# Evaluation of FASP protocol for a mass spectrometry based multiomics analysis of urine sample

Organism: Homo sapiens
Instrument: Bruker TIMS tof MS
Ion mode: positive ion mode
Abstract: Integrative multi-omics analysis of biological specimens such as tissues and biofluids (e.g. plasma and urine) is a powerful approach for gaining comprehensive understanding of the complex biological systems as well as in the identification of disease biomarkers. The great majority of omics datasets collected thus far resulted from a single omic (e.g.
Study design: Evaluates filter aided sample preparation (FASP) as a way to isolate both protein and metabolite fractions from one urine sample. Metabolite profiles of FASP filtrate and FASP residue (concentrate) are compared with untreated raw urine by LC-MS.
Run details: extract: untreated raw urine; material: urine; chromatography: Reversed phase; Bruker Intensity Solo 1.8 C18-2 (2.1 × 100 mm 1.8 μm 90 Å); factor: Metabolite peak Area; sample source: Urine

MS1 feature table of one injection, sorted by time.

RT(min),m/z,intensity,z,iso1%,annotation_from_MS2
4.83,375.109,1.7e4,1,17,
4.83,288.140,1.3e4,1,16,
4.84,84.079,1.5e4,-,-,C5H10N+
4.84,254.107,9.9e3,1,15,
4.85,174.146,2.7e4,1,9,
4.87,314.166,7.1e4,1,17,C14H24N3O5+
4.87,245.146,1.7e4,1,16,
4.87,454.175,1.3e4,1,29,
4.88,245.092,1.0e4,1,13,
4.90,182.064,4.9e4,1,7,
4.90,173.162,1.7e4,1,12,C9H21N2O+
4.91,271.088,1.1e5,1,16,C11H15N2O6+
4.91,139.048,7.0e4,1,7,
4.94,276.140,4.1e4,1,14,
4.95,124.048,2.1e4,1,6,C5H6N3O+
4.96,167.054,1.6e5,1,7,C6H7N4O2+
4.96,384.182,1.7e4,1,23,
4.96,333.100,1.6e4,1,20,C12H13N8O4+
4.96,349.095,1.5e4,1,15,
4.97,223.102,1.1e4,-,-,
5.00,183.048,9.5e4,1,8,
5.00,365.090,1.1e4,1,16,C12H13N8O6+
5.01,153.038,1.9e4,1,9,
5.01,285.078,1.8e4,1,13,
5.02,247.125,8.8e4,1,13,
5.02,72.080,1.3e4,-,-,
5.02,118.084,1.3e4,1,7,C5H12NO2+
5.02,230.099,1.0e4,1,15,
5.04,326.141,7.6e4,1,17,
5.04,194.101,6.2e4,1,10,
5.05,256.114,5.1e4,1,14,
5.06,166.070,1.2e5,1,7,
5.06,298.110,7.2e4,1,12,
5.07,217.115,1.4e4,1,9,
5.08,167.054,6.1e4,1,9,
5.09,367.144,3.0e5,1,23,
5.09,521.128,1.8e4,1,22,
5.09,687.175,1.7e4,1,33,
5.09,498.177,1.5e4,1,24,
5.09,247.104,1.5e4,1,19,
5.10,413.117,1.4e5,1,22,C15H21N6O6S+
5.11,120.079,3.9e4,1,8,C8H10N+
5.11,166.084,3.8e4,1,10,
5.12,197.064,1.6e4,1,11,
5.12,103.052,1.1e4,-,-,
5.12,50.014,1.1e4,-,-,
5.12,136.059,1.1e4,1,7,
5.12,51.022,1.0e4,-,-,
5.13,250.089,3.8e4,-,-,
5.13,297.103,2.9e4,-,-,
5.13,241.089,2.0e4,-,-,
5.13,224.063,1.9e4,1,11,
5.13,338.082,1.8e4,1,18,
5.13,53.038,1.2e4,-,-,
5.14,152.055,1.3e4,-,-,
5.16,151.059,1.1e5,-,-,
5.16,166.069,7.3e4,1,7,
5.16,283.099,6.1e4,1,14,
5.16,295.081,1.7e4,1,17,
5.16,565.191,1.0e4,1,32,C22H29N8O10+
5.17,199.104,1.8e4,1,13,C9H15N2O3+
5.18,626.274,1.2e4,2,71,
5.18,283.161,1.2e4,1,20,
5.19,288.119,1.7e4,1,21,
5.19,269.055,1.3e4,1,13,
5.22,167.054,7.0e4,1,8,
5.22,533.230,1.4e4,1,31,
5.22,110.033,1.3e4,1,5,C4H4N3O+
5.23,396.144,1.9e4,1,20,
5.23,181.094,1.5e4,1,11,
5.23,316.091,1.4e4,-,-,
5.23,245.092,1.3e4,1,14,
5.24,211.068,5.3e4,1,11,C9H11N2O4+
5.25,290.155,1.4e5,1,16,
5.25,220.114,1.1e4,1,12,
5.26,372.171,1.1e5,1,20,
5.26,196.141,2.6e4,1,12,
5.28,297.103,2.3e4,-,-,
5.29,303.066,3.0e4,1,15,C12H15O9+
5.29,354.124,2.0e4,1,18,
5.29,127.037,1.9e4,1,6,
5.29,325.048,1.1e4,1,16,
5.32,154.059,4.4e4,1,7,
5.33,286.099,2.6e4,1,15,
5.34,232.151,5.5e5,1,15,
5.34,85.027,6.0e4,1,6,
5.34,173.078,4.0e4,1,9,
5.34,60.080,2.2e4,-,-,
5.36,353.079,1.4e4,1,18,
5.36,137.057,1.2e4,1,11,
5.37,302.155,6.8e4,1,16,C14H24NO6+
5.37,340.097,4.8e4,1,16,
5.37,486.249,1.4e4,1,28,
5.37,297.140,1.0e4,1,22,
5.38,338.082,1.2e4,1,19,
5.39,386.186,1.2e4,1,21,
5.40,251.073,1.6e4,1,13,
5.41,137.043,1.5e4,-,-,
5.43,227.099,4.3e4,1,14,
5.44,418.166,1.5e4,1,24,
5.45,279.129,4.4e4,1,16,
5.45,70.064,1.1e4,-,-,
5.46,312.125,1.7e5,1,19,
5.47,180.085,2.5e5,1,8,
5.47,248.091,4.8e4,1,11,
5.47,231.065,3.5e4,1,12,
5.47,197.064,3.3e4,1,10,C7H9N4O3+
5.50,220.115,2.9e4,1,10,C9H18NO5+
5.52,384.109,1.7e5,1,18,C14H17N5O8 [M+H]+
5.52,328.181,9.3e4,1,19,
5.52,252.069,2.0e4,1,13,
5.53,357.098,4.1e4,1,14,
5.54,302.191,1.1e4,1,21,
5.55,327.150,2.5e4,1,18,
5.56,256.075,1.4e4,-,-,C10H14N3O3S+
5.57,185.100,1.2e4,1,11,
5.58,181.069,1.6e5,1,8,C7H9N4O2+
5.58,296.130,1.6e4,1,17,
5.59,138.064,1.2e4,1,9,C6H8N3O+
5.61,192.024,3.0e4,1,10,
5.61,271.125,1.5e4,-,-,
5.62,148.110,3.6e4,1,10,
5.62,303.090,2.8e4,1,15,C13H16N2NaO5+
5.62,170.042,2.7e4,-,-,
5.62,213.120,2.5e4,1,13,
5.62,253.114,2.2e4,1,15,
5.62,95.011,1.1e4,-,-,C5H3O2+
5.63,281.109,7.8e4,1,19,C13H17N2O5+
5.63,255.130,5.0e4,1,13,
5.63,274.114,4.4e4,1,18,
5.63,237.120,4.3e4,1,15,
5.63,175.120,4.1e4,1,14,
5.64,130.048,2.3e4,-,-,C5H8NO3+
5.64,264.083,1.1e4,1,17,
5.64,219.109,1.1e4,-,-,
5.65,276.176,4.0e4,1,14,
5.68,247.125,1.0e5,1,13,C10H19N2O5+
5.68,207.107,5.1e4,1,12,
5.68,201.120,2.6e4,1,11,
5.68,70.064,1.9e4,1,6,
5.69,185.126,5.0e4,1,10,
5.71,126.089,3.1e4,-,-,C7H12NO+
5.71,279.682,2.9e4,2,38,
5.71,125.105,1.0e4,1,8,
5.72,209.124,1.1e4,-,-,
5.73,296.145,1.1e5,1,19,C15H22NO5+
5.73,129.052,4.5e4,1,10,
5.73,305.082,3.2e4,1,15,
5.73,875.348,2.4e4,1,39,
5.73,327.064,2.4e4,1,17,
5.73,422.207,1.6e4,1,17,
5.73,274.088,1.5e4,1,14,
5.73,292.098,1.4e4,1,17,
5.75,304.171,5.6e4,1,16,C14H26NO6+
5.77,290.155,1.7e4,1,14,
5.77,314.155,1.3e4,-,-,
5.77,331.217,1.0e4,1,20,
5.78,140.043,1.1e4,-,-,C5H6N3O2+
5.79,197.064,9.9e4,1,9,
5.79,256.125,1.7e4,1,12,
5.79,298.092,1.6e4,1,14,
5.79,356.129,1.4e4,-,-,
5.80,276.176,1.3e4,1,15,
5.80,180.099,1.1e4,1,14,
5.80,302.192,1.0e4,1,19,
5.81,255.130,1.0e4,-,-,
5.82,196.057,2.4e4,-,-,
5.82,393.217,2.2e4,1,23,
5.82,121.026,1.3e4,-,-,
5.82,292.150,1.2e4,1,23,
5.83,324.187,1.6e4,1,22,
5.83,254.098,1.3e4,-,-,C12H16NO5+
5.86,281.145,1.3e4,1,21,
5.87,304.146,5.0e4,1,15,C12H22N3O6+
5.88,338.082,3.9e4,1,20,
5.88,286.135,1.0e4,1,23,
5.89,247.125,7.2e4,1,13,C10H19N2O5+
5.89,201.120,1.9e4,1,10,
5.89,132.100,1.3e4,1,8,
5.89,86.095,1.0e4,-,-,
5.90,261.140,4.9e4,1,17,
5.90,296.145,3.3e4,1,18,
5.90,316.170,2.7e4,1,19,
5.93,188.068,1.9e5,1,14,
5.93,146.058,6.2e4,1,10,C9H8NO+
5.93,118.063,3.9e4,1,10,C8H8N+
5.93,91.053,2.8e4,1,10,C7H7+
5.93,144.078,2.8e4,1,13,
5.93,115.052,1.5e4,1,10,
5.93,143.070,1.5e4,-,-,
5.93,326.155,1.2e4,1,21,
5.93,142.063,1.0e4,-,-,
5.94,205.094,1.4e5,1,13,
5.94,89.037,1.4e4,-,-,
5.94,170.057,1.2e4,1,15,
5.94,117.055,1.1e4,-,-,
5.94,63.022,1.1e4,-,-,
5.95,281.109,2.3e4,-,-,
5.96,530.169,4.5e4,1,27,
5.96,304.171,9.8e3,1,16,
